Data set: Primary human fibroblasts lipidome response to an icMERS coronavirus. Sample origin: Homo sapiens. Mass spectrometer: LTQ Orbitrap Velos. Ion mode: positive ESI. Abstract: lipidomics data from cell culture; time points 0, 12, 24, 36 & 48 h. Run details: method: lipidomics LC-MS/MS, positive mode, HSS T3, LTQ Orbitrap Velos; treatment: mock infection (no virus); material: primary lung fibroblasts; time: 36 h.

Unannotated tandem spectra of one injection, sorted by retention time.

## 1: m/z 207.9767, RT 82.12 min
(207.977,100%);(190.160,2%);(190.123,2%);(190.083,1%);(166.943,1%);(166.159,1%);(166.124,1%);(166.087,3%);(151.124,1%);(148.112,2%);(122.098,1%);(119.148,1%);(95.916,1%)

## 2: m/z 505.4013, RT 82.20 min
(497.222,6%);(496.369,6%);(488.390,11%);(487.372,100%);(475.483,5%);(469.475,5%);(463.327,9%);(447.259,15%);(446.320,6%);(445.403,16%);(443.534,6%);(431.172,5%);(428.425,4%);(420.405,6%);(386.864,4%);(381.428,4%);(363.257,4%);(301.243,5%);(231.270,5%);(225.148,4%);(221.111,4%);(181.072,8%)

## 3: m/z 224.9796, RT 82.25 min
(209.064,3%);(208.028,9%);(207.174,96%);(197.132,17%);(189.159,9%);(185.227,4%);(184.062,29%);(183.092,7%);(182.220,13%);(179.048,100%);(178.070,6%);(168.163,3%);(165.203,39%);(163.960,3%);(153.168,7%);(151.185,10%);(147.151,8%);(140.825,10%);(137.030,4%);(124.992,4%);(123.134,5%);(83.086,5%)

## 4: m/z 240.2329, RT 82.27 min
(223.178,21%);(222.151,43%);(212.118,12%);(211.217,3%);(200.189,6%);(198.145,8%);(194.241,14%);(193.014,3%);(181.974,68%);(181.065,100%);(180.116,35%);(179.039,8%);(178.068,4%);(177.002,4%);(169.141,10%);(154.202,10%);(86.090,13%)

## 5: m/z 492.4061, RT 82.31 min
(483.685,33%);(475.425,40%);(474.441,45%);(473.072,5%);(456.768,11%);(447.422,100%);(446.342,16%);(436.412,5%);(434.267,26%);(433.370,39%);(432.311,29%);(420.251,8%);(418.442,11%);(411.413,9%);(407.342,11%);(387.386,5%);(384.317,9%);(380.429,14%);(361.364,5%);(342.339,5%);(289.149,6%);(182.180,6%)

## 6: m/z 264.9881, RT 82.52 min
(264.988,72%);(247.973,4%);(224.979,27%);(223.979,68%);(222.977,100%);(221.993,10%)

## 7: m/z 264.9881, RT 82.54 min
(248.196,7%);(247.298,100%);(246.263,13%);(224.010,6%);(223.195,8%);(221.268,6%);(220.094,8%);(209.240,5%);(207.035,25%);(205.185,7%);(201.011,6%);(194.245,5%);(191.127,15%);(181.108,7%);(167.212,11%);(165.193,7%);(149.063,11%);(139.003,5%);(134.137,14%);(133.055,70%);(132.125,87%);(109.015,5%)

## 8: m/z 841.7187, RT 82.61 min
(824.819,4%);(823.871,38%);(794.690,3%);(783.628,8%);(782.667,19%);(781.742,16%);(756.716,15%);(717.739,7%);(585.632,3%);(558.315,4%);(183.985,100%)

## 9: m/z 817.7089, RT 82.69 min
(799.895,25%);(759.685,3%);(758.632,5%);(186.021,7%);(185.001,18%);(184.008,100%)

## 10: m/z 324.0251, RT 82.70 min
(264.988,100%);(264.004,41%);(222.977,31%)

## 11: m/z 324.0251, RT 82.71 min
(307.253,28%);(306.256,100%);(305.205,41%);(289.338,6%);(287.165,8%);(282.240,26%);(281.228,8%);(280.247,7%);(279.303,11%);(266.096,24%);(265.018,49%);(263.999,97%);(250.204,6%);(239.070,16%);(235.188,8%);(227.156,9%);(209.101,8%);(197.163,7%);(194.241,7%);(193.090,9%);(180.083,7%);(179.035,24%)

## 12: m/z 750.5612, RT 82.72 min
(713.938,3%);(630.824,3%);(542.100,3%);(538.888,3%);(447.749,3%);(344.959,3%);(186.078,11%);(185.077,17%);(184.074,100%);(181.025,4%);(160.165,3%);(136.826,3%);(125.001,5%);(102.905,3%)

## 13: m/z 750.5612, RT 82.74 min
(733.653,41%);(732.548,31%);(714.569,8%);(712.455,8%);(707.509,15%);(692.709,14%);(691.498,22%);(690.222,27%);(665.562,17%);(663.556,17%);(626.696,100%);(609.627,12%);(493.703,12%);(479.389,21%);(392.273,14%);(390.260,21%);(364.212,51%);(361.394,10%);(282.097,8%);(185.999,21%);(184.991,17%);(183.974,42%)

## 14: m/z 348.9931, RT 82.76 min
(332.305,89%);(331.368,100%);(324.310,10%);(309.141,8%);(307.156,34%);(303.362,12%);(291.364,24%);(290.302,11%);(289.159,26%);(273.206,24%);(271.174,19%);(264.073,12%);(261.190,12%);(233.089,20%);(205.136,11%);(203.079,27%);(195.083,54%);(179.099,15%);(178.085,9%);(139.076,10%);(89.000,9%);(86.070,8%)

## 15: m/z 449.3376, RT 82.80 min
(433.212,12%);(432.441,23%);(431.519,100%);(413.429,15%);(406.403,8%);(391.358,40%);(390.317,8%);(389.362,41%);(365.321,7%);(309.288,13%);(308.304,20%);(307.295,9%);(291.158,43%);(290.353,35%);(289.216,38%);(233.159,7%);(179.071,10%);(151.098,12%);(143.182,19%);(142.131,55%);(99.069,16%);(85.113,26%)

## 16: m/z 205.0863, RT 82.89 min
(205.090,90%);(192.066,16%);(164.945,17%);(163.970,23%);(162.997,100%);(162.937,24%);(162.041,17%);(108.904,21%)

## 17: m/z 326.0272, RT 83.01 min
(309.221,30%);(308.360,41%);(307.314,23%);(289.336,6%);(282.200,7%);(280.351,9%);(270.213,6%);(268.114,6%);(267.046,40%);(266.090,100%);(265.088,9%);(252.226,4%);(238.220,3%);(237.256,3%);(200.027,6%);(195.229,9%);(183.103,6%);(182.128,6%);(181.018,3%)

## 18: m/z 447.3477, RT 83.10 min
(431.201,3%);(307.146,31%);(289.080,100%);(149.026,6%);(141.029,70%);(99.032,16%);(85.044,20%)

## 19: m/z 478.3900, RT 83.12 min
(470.164,7%);(461.325,71%);(460.423,100%);(443.326,17%);(442.536,8%);(437.258,9%);(433.838,7%);(421.349,11%);(420.306,25%);(419.337,32%);(418.150,27%);(406.480,7%);(403.182,10%);(393.237,21%);(359.143,7%);(294.802,6%);(292.085,7%);(291.043,13%);(281.172,8%);(268.254,8%);(233.042,7%);(220.253,8%)

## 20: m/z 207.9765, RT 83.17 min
(207.977,100%);(204.232,1%);(191.118,1%);(190.159,3%);(190.122,1%);(179.171,1%);(166.946,1%);(166.158,1%);(166.087,2%);(148.113,1%)

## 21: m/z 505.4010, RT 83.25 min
(497.362,16%);(496.265,17%);(488.325,41%);(487.452,100%);(469.749,6%);(462.974,6%);(461.410,5%);(447.363,13%);(446.381,19%);(445.245,17%);(431.340,5%);(429.375,4%);(428.461,5%);(420.402,6%);(418.115,7%);(415.831,9%);(410.385,5%);(409.713,6%);(363.418,4%);(357.219,5%);(351.415,4%);(338.079,6%)

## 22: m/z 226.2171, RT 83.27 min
(209.189,50%);(208.134,89%);(199.181,3%);(197.970,4%);(191.189,4%);(184.987,20%);(184.124,23%);(181.160,18%);(169.151,6%);(167.162,53%);(166.142,100%);(164.999,7%);(155.181,11%);(153.010,5%);(150.129,5%);(141.025,22%);(108.858,3%);(93.884,4%)

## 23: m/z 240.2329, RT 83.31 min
(223.244,22%);(222.226,31%);(201.093,3%);(200.041,11%);(198.881,7%);(198.026,10%);(197.064,4%);(196.081,11%);(195.030,6%);(183.169,10%);(182.018,100%);(180.945,79%);(180.055,60%);(179.054,15%);(176.140,3%);(169.077,4%);(168.105,3%);(165.933,4%);(161.049,9%);(100.049,9%);(86.060,14%);(72.078,3%)

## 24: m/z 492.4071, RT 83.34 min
(484.093,11%);(483.004,6%);(476.422,13%);(475.426,52%);(474.508,100%);(457.302,7%);(456.522,11%);(449.858,8%);(448.282,7%);(447.543,61%);(435.776,8%);(435.155,11%);(434.226,25%);(433.310,33%);(432.195,29%);(407.235,7%);(397.281,4%);(356.403,5%);(325.355,8%);(306.173,5%);(295.354,6%);(244.258,4%)

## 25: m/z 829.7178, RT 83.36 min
(811.880,32%);(771.706,6%);(770.897,6%);(770.036,3%);(744.474,4%);(573.650,5%);(183.960,100%)

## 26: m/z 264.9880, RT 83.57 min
(264.987,68%);(247.973,3%);(224.979,26%);(223.979,65%);(222.977,100%);(221.993,9%);(207.004,4%)

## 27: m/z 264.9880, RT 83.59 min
(248.239,7%);(247.269,100%);(246.220,17%);(229.205,15%);(227.260,5%);(219.223,26%);(207.081,20%);(205.176,26%);(201.110,5%);(195.213,8%);(185.045,4%);(181.078,17%);(177.182,9%);(169.204,7%);(163.059,6%);(147.106,8%);(134.116,16%);(133.046,99%);(132.086,83%);(123.083,7%);(113.107,7%);(109.147,10%)

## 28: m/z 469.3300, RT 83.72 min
(461.146,5%);(460.447,6%);(452.482,77%);(451.286,100%);(439.396,25%);(437.434,7%);(430.458,9%);(423.435,7%);(411.143,9%);(410.309,18%);(409.302,33%);(395.389,10%);(387.358,4%);(385.028,6%);(384.242,8%);(382.368,5%);(348.138,6%);(330.303,13%);(329.256,90%);(311.148,5%);(253.176,5%);(171.150,7%)

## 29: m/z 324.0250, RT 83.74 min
(307.339,38%);(306.307,39%);(305.353,20%);(296.299,7%);(282.253,16%);(280.948,7%);(268.158,8%);(266.176,15%);(265.061,100%);(264.125,86%);(263.277,20%);(235.298,14%);(222.170,13%);(197.078,8%);(180.997,8%);(179.985,17%);(178.980,8%);(177.170,7%);(159.171,12%);(153.112,10%);(137.141,8%);(125.016,9%)

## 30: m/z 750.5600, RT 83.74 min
(750.568,4%);(668.673,3%);(626.586,10%);(414.183,3%);(387.290,6%);(383.753,4%);(341.219,3%);(305.868,3%);(276.104,3%);(260.918,4%);(216.125,3%);(207.960,3%);(205.960,4%);(186.078,10%);(185.077,25%);(184.074,100%);(148.177,4%);(148.080,3%)

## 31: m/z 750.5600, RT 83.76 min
(732.675,61%);(715.536,25%);(707.571,8%);(706.048,7%);(693.397,8%);(691.503,16%);(690.373,35%);(674.489,19%);(666.284,9%);(665.242,33%);(663.283,12%);(661.654,13%);(652.660,9%);(626.613,100%);(609.495,9%);(475.524,11%);(392.333,14%);(390.318,72%);(364.306,58%);(351.002,19%);(283.257,10%);(184.094,79%)

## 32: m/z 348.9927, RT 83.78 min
(322.046,100%);(142.112,82%);(127.921,86%);(123.078,100%);(95.014,81%)

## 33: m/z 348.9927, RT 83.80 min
(335.162,11%);(334.325,12%);(332.299,31%);(331.374,100%);(330.352,24%);(326.746,11%);(313.332,42%);(311.244,7%);(305.073,8%);(303.319,13%);(293.319,7%);(291.081,22%);(289.214,25%);(288.307,10%);(273.099,14%);(247.181,6%);(243.269,9%);(236.265,8%);(235.004,8%);(191.096,8%);(149.121,11%);(145.175,8%)

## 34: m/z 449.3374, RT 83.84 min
(432.349,23%);(431.420,100%);(414.397,9%);(413.478,16%);(408.013,10%);(406.241,9%);(403.316,24%);(392.185,14%);(391.206,41%);(390.288,16%);(389.247,43%);(375.433,12%);(319.379,11%);(309.287,35%);(308.306,10%);(291.191,56%);(290.118,72%);(289.242,22%);(142.165,40%);(141.137,53%);(99.094,14%);(85.061,34%)

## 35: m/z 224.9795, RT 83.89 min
(207.153,57%);(206.198,5%);(197.157,9%);(189.144,10%);(184.027,14%);(179.085,100%);(169.200,7%);(167.016,11%);(166.013,4%);(165.083,13%);(140.081,3%);(137.125,4%);(127.013,7%);(123.068,12%);(105.068,7%);(91.016,6%);(86.069,4%)

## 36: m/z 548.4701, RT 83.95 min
(540.629,9%);(539.973,41%);(532.493,13%);(531.465,100%);(530.568,63%);(513.312,8%);(491.222,11%);(490.500,70%);(489.316,58%);(488.411,31%);(475.569,73%);(474.834,29%);(463.404,9%);(462.068,11%);(449.083,8%);(418.246,13%);(417.282,13%);(377.079,10%);(313.386,8%);(306.257,11%);(305.228,24%);(229.150,11%)

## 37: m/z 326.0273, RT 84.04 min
(309.226,16%);(308.303,51%);(307.308,15%);(291.296,12%);(290.293,4%);(289.307,6%);(284.354,6%);(283.199,7%);(282.252,8%);(281.279,4%);(269.232,4%);(268.131,6%);(267.003,33%);(265.986,100%);(252.229,8%);(243.255,4%);(240.141,7%);(225.229,3%);(206.045,3%);(183.148,4%);(181.066,3%)

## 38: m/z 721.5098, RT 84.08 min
(704.709,33%);(703.729,100%);(702.440,15%);(686.148,17%);(678.587,17%);(663.309,11%);(661.585,50%);(636.400,11%);(635.693,12%);(627.403,10%);(606.511,22%);(597.698,43%);(595.550,25%);(590.342,13%);(535.664,12%);(533.612,15%);(501.403,18%);(479.504,10%);(477.519,11%);(464.493,15%);(463.508,10%);(184.109,99%)

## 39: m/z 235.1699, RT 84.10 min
(217.250,13%);(193.022,10%);(118.062,100%)

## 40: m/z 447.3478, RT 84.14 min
(429.427,4%);(307.128,36%);(289.085,100%);(148.893,6%);(141.045,80%);(99.038,18%)

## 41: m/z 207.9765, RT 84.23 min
(207.977,100%);(166.161,1%);(166.087,4%);(154.193,1%);(95.935,1%)

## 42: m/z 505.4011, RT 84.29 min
(496.964,23%);(495.965,11%);(488.494,38%);(487.467,100%);(486.485,8%);(470.502,10%);(469.437,10%);(461.312,8%);(447.315,32%);(446.378,12%);(445.435,25%);(444.485,13%);(441.351,10%);(420.905,19%);(417.330,15%);(369.961,7%);(343.219,9%);(323.956,8%);(309.347,9%);(283.167,10%);(225.209,12%);(179.198,8%)

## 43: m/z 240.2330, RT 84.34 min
(223.200,14%);(222.264,21%);(204.210,3%);(200.088,3%);(198.119,5%);(196.122,4%);(194.169,4%);(181.922,59%);(180.974,100%);(180.084,23%);(179.118,10%);(168.173,5%);(154.116,4%)

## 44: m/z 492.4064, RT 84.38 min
(484.244,7%);(475.312,65%);(474.484,64%);(456.545,8%);(451.317,6%);(448.136,9%);(447.475,100%);(435.356,9%);(434.408,25%);(433.443,16%);(432.359,22%);(421.302,5%);(413.141,5%);(407.155,14%);(405.190,12%);(386.245,5%);(374.280,6%);(295.238,5%);(288.138,6%);(270.206,23%);(197.037,6%);(171.196,6%)

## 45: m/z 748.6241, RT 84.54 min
(731.934,5%);(730.872,12%);(688.481,5%);(663.532,3%);(625.658,5%);(607.693,4%);(364.288,13%);(184.044,100%)

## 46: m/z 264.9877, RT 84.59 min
(264.988,69%);(224.979,27%);(223.979,67%);(222.977,100%);(221.993,8%);(207.003,3%)

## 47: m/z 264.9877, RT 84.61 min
(248.101,11%);(247.176,93%);(229.224,27%);(223.104,26%);(221.282,7%);(219.139,12%);(208.107,9%);(207.050,29%);(205.061,7%);(193.086,7%);(191.050,8%);(190.042,8%);(189.210,16%);(181.020,14%);(177.075,13%);(147.185,7%);(140.890,8%);(136.932,7%);(134.055,20%);(133.118,99%);(132.044,100%);(123.092,8%)

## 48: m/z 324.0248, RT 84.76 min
(264.988,100%);(264.004,46%);(222.977,19%)

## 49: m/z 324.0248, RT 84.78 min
(307.223,24%);(306.210,100%);(305.307,40%);(296.328,29%);(282.307,15%);(280.973,12%);(279.190,10%);(277.308,13%);(268.254,13%);(267.035,9%);(266.051,19%);(265.055,97%);(264.091,99%);(263.117,21%);(236.152,10%);(235.094,13%);(227.152,12%);(181.160,11%);(180.152,18%);(164.055,11%);(112.964,11%);(96.991,12%)

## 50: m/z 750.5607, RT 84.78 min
(660.600,4%);(626.583,13%);(532.132,4%);(521.974,3%);(521.929,4%);(458.351,4%);(433.006,4%);(432.069,5%);(425.220,3%);(387.295,5%);(356.665,5%);(338.176,3%);(315.238,3%);(266.844,4%);(189.998,4%);(186.078,8%);(185.078,21%);(184.074,100%);(163.991,3%);(155.915,4%);(116.139,3%)

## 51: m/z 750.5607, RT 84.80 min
(733.765,30%);(732.758,82%);(732.037,12%);(714.727,8%);(707.718,15%);(692.507,27%);(690.602,22%);(666.715,7%);(665.480,16%);(663.511,12%);(661.798,8%);(626.733,100%);(609.726,18%);(578.653,7%);(565.717,16%);(493.730,17%);(390.439,76%);(387.415,37%);(364.394,36%);(361.340,24%);(185.056,22%);(184.170,43%)

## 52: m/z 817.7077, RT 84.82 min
(800.807,12%);(799.760,28%);(758.627,5%);(757.637,5%);(476.158,3%);(186.124,7%);(185.042,24%);(184.000,100%)

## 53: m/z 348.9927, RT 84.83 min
(288.980,79%);(247.001,44%);(222.974,100%);(182.125,54%);(138.002,54%);(112.076,59%)

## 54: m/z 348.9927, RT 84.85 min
(332.266,37%);(331.349,100%);(330.388,22%);(305.198,9%);(291.132,42%);(289.233,33%);(275.291,16%);(263.253,7%);(260.149,10%);(253.221,9%);(233.160,24%);(220.149,9%);(219.263,9%);(217.148,7%);(209.047,18%);(195.154,23%);(179.188,10%);(167.152,12%);(165.157,7%);(133.136,13%);(125.067,11%);(107.066,9%)

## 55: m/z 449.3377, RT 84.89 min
(433.127,13%);(432.381,41%);(431.393,100%);(413.662,14%);(405.410,12%);(392.220,9%);(391.379,46%);(390.288,13%);(389.362,37%);(366.258,9%);(361.384,9%);(309.294,13%);(308.374,15%);(307.124,12%);(291.303,62%);(290.265,67%);(289.281,28%);(179.079,12%);(142.153,44%);(141.130,38%);(99.092,15%);(86.094,11%)

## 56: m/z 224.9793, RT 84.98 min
(209.006,14%);(208.203,9%);(207.241,76%);(206.152,13%);(202.100,4%);(197.006,12%);(184.156,27%);(183.131,16%);(180.994,9%);(179.162,100%);(166.129,3%);(165.018,16%);(164.180,6%);(151.093,3%);(147.142,5%);(143.000,4%);(141.082,4%);(139.118,4%);(123.049,3%);(121.107,5%);(118.950,6%);(81.095,6%)

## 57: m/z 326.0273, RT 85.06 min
(266.990,100%);(266.006,41%);(224.979,34%);(223.979,5%)

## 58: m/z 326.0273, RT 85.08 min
(310.027,3%);(309.272,11%);(308.278,53%);(307.270,18%);(291.134,3%);(290.273,6%);(284.064,9%);(269.069,3%);(268.028,7%);(267.096,43%);(265.942,100%);(263.157,4%);(247.153,3%);(241.160,3%);(183.108,3%);(153.970,7%);(111.113,4%)

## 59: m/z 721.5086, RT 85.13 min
(705.581,27%);(704.634,21%);(703.760,100%);(703.051,12%);(685.656,28%);(663.367,21%);(662.579,25%);(661.689,56%);(660.810,12%);(658.243,17%);(616.761,11%);(615.611,19%);(597.569,54%);(571.087,15%);(559.379,14%);(520.887,12%);(479.719,17%);(465.551,12%);(454.494,12%);(356.412,14%);(185.172,15%);(184.070,58%)

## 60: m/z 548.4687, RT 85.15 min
(539.940,12%);(531.383,100%);(530.439,84%);(513.548,10%);(512.531,14%);(505.208,13%);(491.442,9%);(490.435,15%);(489.365,10%);(488.468,16%);(487.651,10%);(477.397,10%);(475.516,95%);(463.244,12%);(461.496,10%);(418.382,11%);(417.365,11%);(370.121,10%);(306.232,19%);(305.120,16%);(250.249,12%);(177.129,10%)

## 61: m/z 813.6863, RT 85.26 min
(796.890,3%);(795.769,30%);(795.051,4%);(755.672,4%);(754.647,14%);(753.646,6%);(728.568,5%);(630.701,5%);(628.721,3%);(183.955,100%)

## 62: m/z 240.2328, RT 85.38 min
(235.091,3%);(223.170,11%);(222.263,43%);(204.196,3%);(198.990,7%);(198.111,6%);(196.985,5%);(194.250,8%);(183.055,4%);(181.980,72%);(181.055,100%);(180.159,43%);(156.049,3%);(155.163,9%);(154.187,5%);(152.115,9%);(150.055,4%);(125.089,3%)

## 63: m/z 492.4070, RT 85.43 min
(483.829,24%);(475.470,68%);(474.539,100%);(460.440,14%);(458.667,15%);(457.457,10%);(450.464,12%);(447.476,72%);(446.444,11%);(435.265,17%);(434.242,50%);(433.314,27%);(432.362,44%);(431.434,11%);(420.189,10%);(418.368,18%);(408.247,13%);(407.239,28%);(366.376,17%);(360.128,11%);(270.322,37%);(166.009,11%)
